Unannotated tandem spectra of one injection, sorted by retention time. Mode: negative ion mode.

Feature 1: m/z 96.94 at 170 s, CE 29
(52.70,31); (96.74,999)

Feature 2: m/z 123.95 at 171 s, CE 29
(59.66,31); (61.75,999); (79.58,741); (91.73,27); (92.93,22); (104.90,170); (123.95,269)

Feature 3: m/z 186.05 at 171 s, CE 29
(90.78,148); (91.84,253); (92.77,176); (115.80,159); (122.90,260); (123.86,446); (124.92,320); (140.95,194); (145.88,153); (146.92,574); (147.87,442); (165.76,443); (166.92,999); (167.93,535)

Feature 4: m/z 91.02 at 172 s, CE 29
(90.23,475); (90.85,999)

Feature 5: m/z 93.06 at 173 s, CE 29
(71.90,1); (92.75,999)

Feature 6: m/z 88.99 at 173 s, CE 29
(70.97,3); (88.83,999)

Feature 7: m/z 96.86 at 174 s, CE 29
(52.74,27); (96.77,999)

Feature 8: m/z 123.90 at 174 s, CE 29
(59.68,48); (61.75,999); (79.49,694); (90.76,34); (91.84,37); (92.86,26); (103.85,58); (104.75,133); (123.92,372)

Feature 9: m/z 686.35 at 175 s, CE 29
(610.49,61); (611.51,23); (654.41,999); (655.33,333)

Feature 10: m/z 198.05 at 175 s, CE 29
(180.88,999); (181.86,33); (197.95,34)

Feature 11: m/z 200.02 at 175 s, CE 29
(71.71,22); (181.91,336); (182.94,999); (183.89,36); (199.97,28)

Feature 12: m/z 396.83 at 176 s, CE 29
(198.02,999)

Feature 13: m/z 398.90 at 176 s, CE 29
(197.96,999); (198.99,530); (199.94,452)

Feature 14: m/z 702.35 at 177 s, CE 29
(487.28,293); (488.33,55); (519.20,438); (520.40,90); (582.43,46); (608.40,60); (626.40,741); (627.41,192); (640.28,56); (658.31,57); (670.36,999); (671.34,276); (684.28,348); (685.28,90)

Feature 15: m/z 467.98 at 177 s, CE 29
(180.88,105); (198.00,999)

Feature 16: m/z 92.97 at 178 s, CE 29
(73.88,6); (92.79,999)

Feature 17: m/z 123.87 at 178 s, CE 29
(59.66,25); (61.75,999); (78.92,169); (79.73,755); (91.01,26); (91.76,25); (92.85,39); (103.85,80); (104.83,141); (105.91,28); (123.74,342)

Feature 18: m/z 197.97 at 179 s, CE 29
(180.96,999); (181.98,82)

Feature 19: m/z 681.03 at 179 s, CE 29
(357.30,84); (519.04,999)

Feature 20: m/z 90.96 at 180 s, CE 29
(72.94,1); (90.74,999)

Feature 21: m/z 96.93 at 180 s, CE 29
(52.78,36); (96.83,999)

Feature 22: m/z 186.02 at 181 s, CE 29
(90.90,209); (91.84,296); (92.85,244); (121.73,201); (122.97,249); (123.81,577); (124.96,413); (140.96,338); (145.86,170); (146.84,538); (147.95,493); (166.10,828); (166.89,999); (168.03,576)

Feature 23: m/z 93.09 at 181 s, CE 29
(72.04,1); (72.88,5); (73.89,5); (92.82,999)

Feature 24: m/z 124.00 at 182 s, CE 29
(59.69,24); (61.70,999); (79.51,742); (90.84,53); (91.89,41); (103.76,61); (104.74,143); (123.81,341)

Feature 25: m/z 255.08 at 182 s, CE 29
(210.92,37); (211.98,300); (213.11,41); (240.05,999); (241.06,158); (255.01,702)

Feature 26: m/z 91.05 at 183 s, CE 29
(88.99,15); (90.89,999)

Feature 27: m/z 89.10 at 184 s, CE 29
(70.91,7); (88.81,999)

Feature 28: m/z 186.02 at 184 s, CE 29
(90.87,178); (91.75,247); (92.84,165); (115.80,188); (122.84,192); (123.91,502); (124.99,325); (140.75,206); (146.87,478); (147.95,431); (154.97,149); (165.88,381); (166.81,999); (167.97,638)

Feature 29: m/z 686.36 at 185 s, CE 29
(609.43,21); (610.42,45); (654.29,999); (655.31,256)

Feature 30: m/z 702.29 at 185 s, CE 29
(487.19,297); (488.29,45); (517.36,29); (519.33,273); (520.44,51); (582.27,34); (608.33,37); (626.32,999); (627.40,175); (658.37,45); (670.28,850); (671.28,188); (684.32,378); (685.40,87)

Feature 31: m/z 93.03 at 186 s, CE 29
(91.88,87); (92.75,999)

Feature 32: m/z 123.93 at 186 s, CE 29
(59.65,29); (61.68,999); (79.52,912); (91.82,26); (92.83,37); (103.90,73); (104.87,235); (105.71,41); (123.97,434)

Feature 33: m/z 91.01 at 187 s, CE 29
(59.94,1); (71.93,2); (90.76,999)

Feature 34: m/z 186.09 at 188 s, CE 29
(90.82,112); (91.70,237); (92.84,275); (122.01,139); (123.86,482); (124.97,268); (134.76,106); (140.88,189); (145.84,106); (146.88,406); (148.03,335); (165.92,362); (166.85,999); (167.88,460)

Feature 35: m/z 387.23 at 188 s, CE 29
(112.89,24); (118.78,47); (128.78,28); (130.98,24); (142.91,144); (148.80,24); (159.04,62); (160.83,999); (178.88,550); (179.99,27); (189.07,44); (207.03,489); (224.91,394); (369.10,49)

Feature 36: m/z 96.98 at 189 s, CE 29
(52.66,34); (96.61,999)

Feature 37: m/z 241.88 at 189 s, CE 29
(224.89,999); (225.86,31)

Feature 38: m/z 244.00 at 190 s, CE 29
(226.18,124); (226.92,999); (227.96,26)

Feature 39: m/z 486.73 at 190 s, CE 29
(225.01,33); (226.99,23); (241.88,999); (242.92,155); (243.88,472); (367.23,36); (368.10,55); (376.98,46); (378.01,96); (468.09,33)

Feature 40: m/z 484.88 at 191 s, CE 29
(224.92,44); (241.96,999); (366.15,84); (375.93,109); (466.05,34)

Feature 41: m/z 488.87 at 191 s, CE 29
(226.86,41); (242.01,115); (243.03,143); (243.91,999); (244.97,113)

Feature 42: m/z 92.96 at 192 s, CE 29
(72.00,1); (89.90,1); (92.81,999)

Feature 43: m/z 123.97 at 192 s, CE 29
(59.85,72); (61.67,999); (79.11,255); (79.83,561); (90.72,43); (91.81,53); (92.84,43); (95.99,27); (103.85,45); (104.88,178); (105.90,21); (123.88,492)

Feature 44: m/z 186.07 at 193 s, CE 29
(90.77,207); (91.80,299); (92.83,165); (115.89,156); (122.03,130); (123.89,400); (124.87,386); (146.15,146); (147.06,476); (147.89,363); (154.92,146); (166.12,572); (166.98,999); (167.94,644)

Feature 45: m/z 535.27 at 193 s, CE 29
(435.16,27); (503.24,999); (504.17,215); (517.31,98)

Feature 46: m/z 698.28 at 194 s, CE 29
(666.32,999); (667.39,290)

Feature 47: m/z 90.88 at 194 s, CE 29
(89.81,129); (90.72,999)

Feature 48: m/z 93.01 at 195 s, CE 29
(91.92,66); (92.83,999)

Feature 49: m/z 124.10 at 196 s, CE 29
(59.78,34); (61.64,999); (79.17,293); (79.84,590); (91.77,51); (92.67,29); (104.37,94); (105.01,107); (105.98,42); (123.86,339)

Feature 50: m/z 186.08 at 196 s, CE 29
(90.89,198); (91.86,177); (92.89,155); (121.78,233); (123.03,148); (123.92,369); (124.94,329); (141.02,184); (145.77,121); (146.97,319); (147.81,302); (165.93,372); (167.02,999); (167.96,378)

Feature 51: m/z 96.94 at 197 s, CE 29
(52.74,34); (96.77,999)

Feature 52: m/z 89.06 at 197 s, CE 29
(87.79,168); (88.72,999)

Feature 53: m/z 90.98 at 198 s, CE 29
(59.03,1); (90.82,999)

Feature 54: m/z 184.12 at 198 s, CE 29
(88.81,952); (89.85,181); (91.94,188); (115.86,216); (120.78,249); (138.99,285); (139.90,348); (140.76,382); (145.82,490); (146.84,347); (155.02,199); (163.94,180); (164.90,761); (165.96,999)

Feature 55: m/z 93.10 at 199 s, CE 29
(59.99,1); (92.76,999)

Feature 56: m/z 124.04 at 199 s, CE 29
(59.85,34); (61.61,999); (79.52,748); (90.86,24); (91.80,43); (92.80,23); (103.98,62); (104.95,241); (105.88,22); (123.95,340)

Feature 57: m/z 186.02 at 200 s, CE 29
(90.86,130); (91.77,238); (92.72,205); (115.80,118); (122.81,146); (123.80,260); (124.92,197); (140.74,227); (146.93,354); (148.00,372); (154.19,105); (165.84,371); (166.90,999); (167.94,489)

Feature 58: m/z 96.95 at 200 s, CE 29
(52.63,19); (96.69,999)

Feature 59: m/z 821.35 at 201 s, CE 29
(666.42,32); (698.30,999); (699.44,79); (789.42,36)

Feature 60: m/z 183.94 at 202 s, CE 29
(88.83,560); (89.87,120); (91.86,163); (115.84,128); (120.13,135); (120.98,150); (138.98,340); (140.02,276); (144.82,134); (145.94,362); (146.85,244); (154.95,193); (164.91,875); (166.02,999)

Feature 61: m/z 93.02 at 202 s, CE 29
(59.96,1); (62.00,1); (92.66,999)

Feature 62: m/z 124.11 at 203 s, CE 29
(61.68,999); (78.99,150); (79.79,744); (80.73,20); (90.63,21); (91.86,24); (103.91,75); (104.84,153); (105.95,39); (123.98,342)

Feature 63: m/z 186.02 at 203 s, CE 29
(90.73,195); (91.83,234); (92.93,289); (115.98,184); (123.88,345); (124.95,218); (140.96,154); (145.94,206); (146.88,280); (147.94,400); (148.95,207); (165.98,360); (166.94,999); (168.09,551)

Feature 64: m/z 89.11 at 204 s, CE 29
(59.91,1); (70.94,3); (88.84,999)

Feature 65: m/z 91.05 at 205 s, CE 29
(75.89,1); (90.76,999)

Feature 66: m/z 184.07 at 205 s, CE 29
(88.66,644); (89.79,190); (91.76,195); (114.66,183); (115.90,175); (120.84,284); (138.99,518); (139.85,239); (140.93,348); (144.98,196); (145.98,336); (154.95,240); (164.90,975); (165.79,999)

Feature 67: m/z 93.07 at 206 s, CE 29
(72.97,1); (73.92,8); (92.79,999)

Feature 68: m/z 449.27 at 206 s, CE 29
(238.80,200); (240.94,999); (241.97,55); (256.99,722); (257.99,41); (258.93,31)

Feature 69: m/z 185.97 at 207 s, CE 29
(90.77,225); (91.76,224); (92.88,238); (115.91,166); (121.91,207); (122.98,310); (123.94,463); (124.98,167); (145.91,206); (146.95,468); (147.91,482); (165.96,517); (167.00,999); (167.94,645)

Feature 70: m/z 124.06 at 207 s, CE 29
(59.78,43); (61.71,999); (79.62,770); (91.78,76); (92.74,66); (103.89,84); (104.95,202); (105.91,24); (123.83,422)

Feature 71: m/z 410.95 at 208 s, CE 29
(130.87,46); (142.95,120); (148.90,146); (154.86,27); (160.89,611); (185.11,24); (189.06,80); (202.94,61); (220.88,999); (350.94,27)

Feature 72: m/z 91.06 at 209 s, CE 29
(70.91,4); (76.03,1); (90.77,999)

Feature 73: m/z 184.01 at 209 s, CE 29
(88.86,585); (115.91,239); (120.01,166); (120.92,193); (123.71,183); (132.82,221); (139.04,286); (139.97,206); (141.02,178); (146.08,415); (146.88,309); (154.94,210); (164.93,977); (165.99,999)

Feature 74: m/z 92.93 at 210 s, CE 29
(61.92,1); (92.71,999)

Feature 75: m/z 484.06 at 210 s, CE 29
(306.06,32); (350.17,29); (364.16,46); (366.10,999); (367.13,148); (376.04,31); (394.12,265); (395.13,40); (406.06,58); (466.19,929); (467.19,165)

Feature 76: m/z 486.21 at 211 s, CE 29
(366.05,217); (367.01,571); (368.01,999); (369.08,155); (371.32,41); (378.14,33); (393.94,36); (395.15,166); (396.16,268); (397.19,57); (426.24,32); (467.17,621); (468.22,991); (469.17,189)

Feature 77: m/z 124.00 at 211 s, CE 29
(60.85,43); (61.76,999); (79.11,106); (79.75,588); (91.70,32); (92.74,58); (104.01,86); (104.89,166); (106.09,26); (123.81,426)

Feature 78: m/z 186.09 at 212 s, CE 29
(90.77,155); (91.81,226); (92.90,170); (115.97,169); (121.87,150); (123.91,511); (124.82,262); (140.96,169); (145.90,181); (146.91,333); (147.89,429); (165.78,411); (166.93,999); (168.01,454)

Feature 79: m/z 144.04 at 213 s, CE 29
(70.81,16); (84.92,5); (86.78,24); (96.87,10); (98.89,25); (100.78,223); (112.76,15); (114.88,25); (124.83,34); (125.95,7); (126.93,6); (143.94,999)

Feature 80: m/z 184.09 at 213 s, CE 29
(88.93,488); (90.06,144); (119.88,175); (120.85,309); (123.93,143); (139.00,382); (139.90,199); (140.97,260); (145.94,345); (146.98,307); (154.89,198); (165.07,946); (166.02,999); (170.75,185)

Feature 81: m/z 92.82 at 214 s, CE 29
(60.97,3); (61.94,1); (92.79,999)

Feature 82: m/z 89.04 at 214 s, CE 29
(60.92,2); (88.76,999)

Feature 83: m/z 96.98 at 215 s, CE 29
(52.74,34); (96.90,999)

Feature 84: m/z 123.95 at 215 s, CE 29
(59.81,69); (61.77,999); (79.68,746); (90.63,66); (91.72,49); (92.87,74); (103.71,107); (104.90,250); (123.91,436)

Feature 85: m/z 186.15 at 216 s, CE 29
(90.81,150); (91.83,198); (92.94,147); (122.96,180); (123.94,418); (125.02,308); (140.83,192); (146.88,399); (148.01,487); (149.05,146); (154.92,151); (165.99,338); (166.96,999); (168.00,656)

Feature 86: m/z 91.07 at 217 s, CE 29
(59.91,2); (76.92,1); (90.82,999)

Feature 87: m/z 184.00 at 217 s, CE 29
(88.83,541); (90.74,152); (91.68,168); (120.85,177); (123.81,160); (132.98,184); (138.97,209); (139.83,191); (140.92,225); (145.94,283); (146.95,273); (155.07,187); (164.86,624); (165.77,999)

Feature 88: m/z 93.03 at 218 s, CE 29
(71.91,1); (73.88,6); (92.75,999)

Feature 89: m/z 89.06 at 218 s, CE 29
(87.87,150); (88.80,999)

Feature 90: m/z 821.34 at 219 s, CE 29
(517.25,31); (666.35,44); (698.37,999); (789.36,149); (790.37,23); (803.31,63)

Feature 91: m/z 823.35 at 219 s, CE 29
(698.41,999); (699.36,512); (700.35,74); (789.35,80); (790.42,46); (803.40,49); (804.36,36)

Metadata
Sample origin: Nicotiana tabacum
Preparation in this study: Lyophilized leaf (6 mg) extracted in methanol with recovery standards on a MicroLab STAR system; split for LC and GC. LC-MS on Thermo LTQ in positive and negative ion modes.
Strain: White Burley
Method: LC-MS negative ion mode, Thermo LTQ
Material: leaf
Project: M-CMV infected Nicotiana tabacum
